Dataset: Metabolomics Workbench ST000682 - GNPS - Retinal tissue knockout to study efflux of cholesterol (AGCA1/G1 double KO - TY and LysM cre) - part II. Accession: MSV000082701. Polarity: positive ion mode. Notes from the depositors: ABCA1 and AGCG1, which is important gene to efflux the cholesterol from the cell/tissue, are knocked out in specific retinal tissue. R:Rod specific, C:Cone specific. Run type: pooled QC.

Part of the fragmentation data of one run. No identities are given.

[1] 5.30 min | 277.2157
57.073;92
59.066;33
123.046;21
149.024;1000
179.104;101
235.169;498
277.219;139

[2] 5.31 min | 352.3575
74.099;61
149.024;240
301.142;1000
352.358;484

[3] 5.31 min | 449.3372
59.063;341
149.023;1000
167.033;71
279.157;47
301.145;25
352.357;43
391.284;185
449.336;132

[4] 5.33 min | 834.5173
184.072;151
599.501;150
649.520;618
693.488;221
711.496;255
761.506;23
784.509;162
828.556;1000
834.521;971

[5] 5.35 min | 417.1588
135.119;34
139.119;32
147.117;51
149.131;34
163.149;33
170.160;35
279.089;75
331.335;117
340.357;958
349.344;205
366.261;246
366.375;1000
400.355;73
417.163;251

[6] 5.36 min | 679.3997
59.063;88
119.086;69
385.295;36
519.368;39
621.343;108
653.442;1000
670.469;312

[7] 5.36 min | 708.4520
88.113;175
184.072;371
621.345;40
653.442;242
670.468;74
679.376;442
701.555;494
704.523;1000

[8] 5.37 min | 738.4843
88.112;46
184.073;99
597.473;23
621.346;70
653.440;172
670.468;60
679.372;235
679.416;72
701.561;279
704.519;675
708.424;1000
708.558;21
708.595;22
738.491;623

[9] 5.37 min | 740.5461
88.113;163
184.073;26
597.475;19
621.352;27
653.438;75
670.472;28
679.382;142
701.562;124
704.519;322
708.423;433
738.180;13
738.391;12
738.485;415
740.545;1000

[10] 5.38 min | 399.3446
59.062;67
129.052;66
143.069;50
154.124;20
199.076;27
299.163;33
299.180;33
349.234;48
350.343;1000
382.367;25

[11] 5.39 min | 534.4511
88.112;280
199.071;40
299.167;64
350.204;38
350.250;44
350.340;422
399.188;34
399.217;20
399.244;109
399.265;27
399.322;94
399.344;51
469.331;1000
469.363;893

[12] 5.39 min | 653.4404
59.063;22
119.085;239
339.286;89
350.342;79
469.333;325
534.344;20
534.385;25
534.440;34
625.517;1000
653.440;348

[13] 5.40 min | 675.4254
119.086;53
339.295;83
350.340;61
469.325;74
469.353;208
534.457;49
625.421;24
625.514;1000
653.382;44
653.440;458
653.552;52
675.429;525

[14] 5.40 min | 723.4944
184.073;478
469.336;28
625.526;119
653.445;49
675.425;150
689.560;1000

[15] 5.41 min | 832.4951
184.073;77
207.999;27
617.455;70
689.561;98
741.447;64
754.537;169
778.539;1000
800.519;524
832.504;391

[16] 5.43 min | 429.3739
149.023;462
149.097;25
150.026;136
151.028;79
163.111;56
165.090;321
175.114;22
177.090;31
191.106;30
205.124;48
393.289;80
393.391;21
401.342;23
429.372;1000

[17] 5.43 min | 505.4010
59.063;239
149.022;100
149.094;26
150.027;35
163.110;69
165.091;292
175.114;25
177.091;37
191.105;39
205.122;49
233.154;22
303.233;23
393.295;40
429.373;1000

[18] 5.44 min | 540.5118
59.063;378
165.088;171
191.102;36
205.116;31
233.153;32
253.112;39
429.221;43
429.375;1000
505.308;51
505.394;86
505.431;332
522.404;39
523.415;71
540.512;286

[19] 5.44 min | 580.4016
133.064;228
165.090;81
191.106;74
301.143;189
302.148;172
413.303;423
429.372;1000
505.399;219
505.443;260
522.425;82
523.438;97
539.455;193
540.511;477
580.403;70

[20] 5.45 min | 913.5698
695.501;22
717.486;409
728.561;54
841.483;275
900.552;1000
913.568;107

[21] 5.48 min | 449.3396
59.062;341
124.999;28
139.109;26
149.023;1000
167.032;119
184.071;60
203.127;35
209.087;21
279.158;116
315.253;23
391.285;429
410.407;39
427.321;21
449.342;117

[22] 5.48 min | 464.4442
149.022;1000
167.033;200
184.070;124
184.082;73
264.270;122
279.157;185
289.182;68
391.285;767
427.409;135
429.374;115
447.340;191
449.331;73
449.351;267
464.450;222

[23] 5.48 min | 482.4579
149.024;821
167.033;191
184.071;188
264.266;831
282.276;185
391.288;1000
410.404;158
427.304;191
429.377;167
447.348;225
449.338;208
449.364;208
464.397;161
464.446;974

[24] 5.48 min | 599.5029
149.023;273
184.076;151
252.268;209
264.269;1000
279.161;140
313.280;222
391.270;189
391.282;539
429.378;158
446.432;148
447.358;137
449.353;365
464.446;822
599.500;869

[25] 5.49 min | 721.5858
149.020;65
184.071;596
252.267;62
264.266;371
391.266;64
391.289;244
447.352;106
449.331;67
449.357;73
464.383;76
464.445;386
482.468;62
599.505;448
721.592;1000

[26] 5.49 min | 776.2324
184.071;95
223.060;64
299.060;120
355.070;302
359.027;91
371.100;411
429.088;170
445.118;222
503.102;129
575.501;92
721.586;74
730.537;1000
741.188;146
776.231;1000

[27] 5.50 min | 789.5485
223.063;66
297.083;73
299.062;174
355.068;398
359.029;170
371.102;416
429.088;197
445.121;233
503.108;128
575.509;63
600.508;133
730.532;784
741.193;94
776.231;1000

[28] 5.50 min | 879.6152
86.096;32
124.999;79
184.072;1000
184.855;62
184.961;42
185.074;325
550.327;38
551.330;48
569.344;59
675.540;44
696.503;31
776.233;33
860.549;47
876.773;308

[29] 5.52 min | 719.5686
184.072;659
413.266;32
414.268;47
692.398;27
692.521;1000
719.569;628

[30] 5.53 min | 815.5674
219.174;195
233.190;84
385.274;30
601.517;278
625.525;33
626.520;342
645.487;919
692.527;31
719.568;47
786.510;1000
798.538;70
815.565;338

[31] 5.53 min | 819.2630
59.063;30
219.174;383
233.191;180
339.288;33
340.290;38
601.519;212
625.526;104
626.524;917
645.488;769
786.513;1000
798.534;164
798.577;35
815.567;779
819.256;137

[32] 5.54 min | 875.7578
219.174;196
233.190;72
601.521;134
615.526;207
626.522;743
645.490;746
786.510;1000
798.536;137
815.565;816
819.245;294
819.285;108
819.515;164
819.551;92
819.608;80

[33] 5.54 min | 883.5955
184.073;158
185.076;70
186.078;77
615.527;118
626.523;239
645.482;197
649.518;110
697.514;99
698.516;1000
786.509;329
815.564;287
819.255;71
819.530;114
875.571;65

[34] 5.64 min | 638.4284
223.051;37
327.079;81
335.174;47
383.144;157
439.203;454
453.131;39
495.265;324
509.186;171
551.327;847
565.242;116
568.356;69
609.382;245
621.310;1000
638.431;100

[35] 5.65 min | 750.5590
184.073;693
699.580;139
717.593;1000
750.553;126

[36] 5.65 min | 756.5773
184.073;1000
699.575;116
717.590;837
750.563;225
754.144;27

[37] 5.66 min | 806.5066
184.073;330
185.076;25
220.177;21
370.172;23
588.340;20
756.552;90
780.554;1000

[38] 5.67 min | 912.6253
184.072;115
613.514;245
725.545;34
726.550;61
727.555;574
830.567;1000
832.572;227
854.565;596
873.545;39
890.600;112

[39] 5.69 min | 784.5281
184.072;69
219.174;615
577.519;163
599.500;41
621.489;1000
703.579;50
704.580;76
718.592;220
730.539;368
762.511;812
762.591;56
784.534;374

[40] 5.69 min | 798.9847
184.074;69
219.174;782
577.526;136
599.513;68
621.487;1000
700.573;26
704.577;46
718.542;38
718.590;181
730.532;328
762.505;898
762.605;33
784.548;542
784.648;33

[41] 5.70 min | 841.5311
219.174;477
577.515;124
581.535;82
599.506;102
621.482;1000
703.574;73
718.595;148
730.541;359
762.506;837
762.554;69
784.507;259
784.545;85
784.587;141
841.541;356

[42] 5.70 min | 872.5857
184.073;20
717.486;257
815.452;139
852.544;143
858.507;1000
872.593;145

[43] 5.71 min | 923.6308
184.073;31
695.497;246
836.526;197
880.584;1000
894.576;122
923.635;28

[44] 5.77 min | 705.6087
125.000;25
184.073;1000
185.076;452
186.077;214
687.571;74
703.333;46

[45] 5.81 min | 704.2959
125.000;47
184.073;1000
185.076;377
686.570;116
702.334;62

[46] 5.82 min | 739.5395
59.063;31
184.073;86
311.259;123
312.261;38
597.488;1000
598.490;750
623.504;24
704.576;75
720.533;45
721.538;46

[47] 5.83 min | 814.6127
184.073;76
385.276;68
627.534;125
629.545;33
671.503;1000
672.508;35
673.509;289
739.535;31
756.554;403
812.524;895

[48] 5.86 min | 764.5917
184.073;170
577.520;222
579.526;22
623.497;35
703.577;93
706.539;1000
749.541;23
764.588;277

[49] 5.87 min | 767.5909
577.520;883
578.523;1000
708.541;41
709.548;27
749.533;43
750.540;128

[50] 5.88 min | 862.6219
184.073;110
185.076;24
673.520;45
677.549;186
806.566;131
844.618;22
858.589;1000

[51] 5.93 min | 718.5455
125.003;30
133.102;26
135.117;46
147.116;79
161.130;78
184.072;785
189.166;33
203.180;43
215.181;30
229.199;32
259.245;28
287.278;26
369.350;1000
404.391;33

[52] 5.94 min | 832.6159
184.073;1000
219.176;50
676.532;22
732.555;868
806.572;20
817.549;216
829.933;24

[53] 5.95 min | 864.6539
184.073;126
806.570;1000
856.588;118

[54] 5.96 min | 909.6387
184.073;302
185.075;39
186.077;22
724.535;72
906.602;1000

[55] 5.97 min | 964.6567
184.072;118
724.544;53
906.600;815
909.528;35
909.610;1000
964.652;178

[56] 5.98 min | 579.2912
135.117;37
147.116;80
149.133;38
161.132;102
175.149;58
189.165;26
201.164;26
215.178;41
243.212;33
257.228;29
259.241;28
287.277;37
301.140;366
369.351;1000

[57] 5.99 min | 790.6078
184.073;172
369.352;144
404.388;51
597.488;75
605.539;47
649.510;61
732.554;1000
738.514;109
790.601;279

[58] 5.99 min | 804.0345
184.072;125
369.351;77
404.387;20
605.543;44
649.512;55
732.556;1000
738.535;24
790.603;237

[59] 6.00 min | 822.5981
184.072;269
369.353;28
605.541;20
649.508;20
681.523;12
732.553;570
764.551;19
790.596;136
804.558;53
822.603;1000

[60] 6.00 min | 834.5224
184.073;226
207.997;34
649.518;74
732.551;281
790.551;22
790.609;48
822.602;1000

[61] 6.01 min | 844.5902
184.073;125
207.999;30
627.546;20
649.517;111
732.557;150
785.458;145
790.607;22
822.602;662
834.580;1000

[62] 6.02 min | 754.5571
146.981;244
549.490;285
565.518;706
571.468;819
695.462;1000

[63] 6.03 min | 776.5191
549.486;39
565.519;93
571.470;113
604.537;50
635.502;120
695.463;144
754.536;1000

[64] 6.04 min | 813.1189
184.073;127
341.305;72
342.308;51
627.535;226
628.538;1000
806.570;300

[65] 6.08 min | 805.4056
184.073;204
603.532;403
621.491;21
622.492;66
623.503;177
651.530;57
705.587;1000
718.600;25
733.555;58
734.557;376
746.486;77
775.543;34
792.567;462

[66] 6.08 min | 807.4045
86.097;25
125.000;63
184.073;1000
184.961;45
185.075;323
496.337;25
497.340;30
551.328;22
624.501;22
705.588;20
805.000;173
805.559;38

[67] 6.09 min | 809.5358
184.073;1000
185.076;329
186.077;172
807.000;48
807.575;662

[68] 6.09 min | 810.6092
184.073;1000
185.077;395
186.078;348
187.080;68
625.517;383
807.001;39
807.998;33

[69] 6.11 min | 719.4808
125.001;23
184.074;1000
185.077;308
186.078;137
701.588;48
717.307;30
717.595;22

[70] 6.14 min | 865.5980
184.073;32
385.274;25
723.536;420
724.539;1000
782.569;46
806.568;89
807.573;195

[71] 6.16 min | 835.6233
184.073;934
185.077;253
186.078;150
605.539;63
649.519;452
732.554;325
782.570;1000
790.550;704
832.921;33

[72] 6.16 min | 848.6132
184.073;117
185.077;36
186.077;23
623.505;38
624.504;225
649.519;29
732.557;25
782.570;97
790.563;61
835.598;1000
848.608;112

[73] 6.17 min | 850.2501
299.061;75
355.070;367
359.030;84
371.101;315
429.090;120
445.117;206
623.504;101
624.509;401
665.551;171
782.572;70
815.216;112
835.596;874
848.613;254
850.251;1000

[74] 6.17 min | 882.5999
184.073;193
355.071;172
371.101;140
429.089;75
445.122;91
624.509;84
665.552;137
697.515;71
815.217;79
835.599;213
848.607;86
850.250;581
850.561;102
882.602;1000

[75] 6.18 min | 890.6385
184.073;185
665.548;24
697.518;36
832.586;1000
835.594;48
850.254;109
850.569;32
882.601;521
890.641;253

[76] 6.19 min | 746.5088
184.074;385
383.258;44
549.489;303
690.543;1000
746.501;76

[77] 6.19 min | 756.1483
184.072;256
362.246;24
364.261;53
383.256;84
385.277;45
549.489;242
575.510;31
605.504;27
623.502;25
690.541;1000
746.549;497

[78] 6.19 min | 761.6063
184.073;1000
185.076;362
186.077;259
187.081;39
383.260;42
549.487;195
690.542;705
746.547;369
756.557;150

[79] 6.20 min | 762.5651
184.073;1000
185.077;298
186.078;269
187.079;42
549.487;30
577.519;88
690.544;222
746.546;155
756.555;32
759.153;24

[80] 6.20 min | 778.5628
184.074;376
385.273;276
388.262;124
577.520;37
623.502;546
631.506;68
690.545;47
720.553;451
761.578;978
762.589;1000
772.529;626

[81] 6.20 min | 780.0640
184.073;441
385.275;140
388.263;60
575.509;38
597.484;115
623.502;1000
625.512;38
651.532;209
720.549;732
721.474;137
761.577;727
762.592;749
772.530;550
778.523;271

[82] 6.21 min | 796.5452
184.074;445
185.077;70
361.271;47
783.576;1000
796.549;111

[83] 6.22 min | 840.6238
184.073;52
655.555;27
699.534;1000
782.571;182
808.586;93

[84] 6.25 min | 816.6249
184.073;285
185.076;34
630.552;21
631.555;123
675.534;79
758.570;1000
760.577;835

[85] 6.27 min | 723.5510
171.080;54
266.284;38
279.268;48
359.258;825
360.261;1000
364.261;558
365.264;434
482.265;62
483.270;85
573.314;38
582.494;539
629.376;45
667.352;44
705.501;67

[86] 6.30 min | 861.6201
184.073;362
185.076;74
809.592;1000
861.611;458

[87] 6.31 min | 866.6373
184.073;115
725.550;118
808.586;1000
809.587;115
861.613;162
866.630;292

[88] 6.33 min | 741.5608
184.074;63
313.275;64
314.279;51
575.507;216
599.504;87
600.508;1000
716.557;272

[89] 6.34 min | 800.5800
184.074;64
605.556;112
649.522;1000
790.559;204
800.583;21

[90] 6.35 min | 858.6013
184.074;313
717.542;16
820.590;622
858.602;1000

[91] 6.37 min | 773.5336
184.073;248
195.002;103
579.534;40
731.606;65
746.570;943
773.540;1000
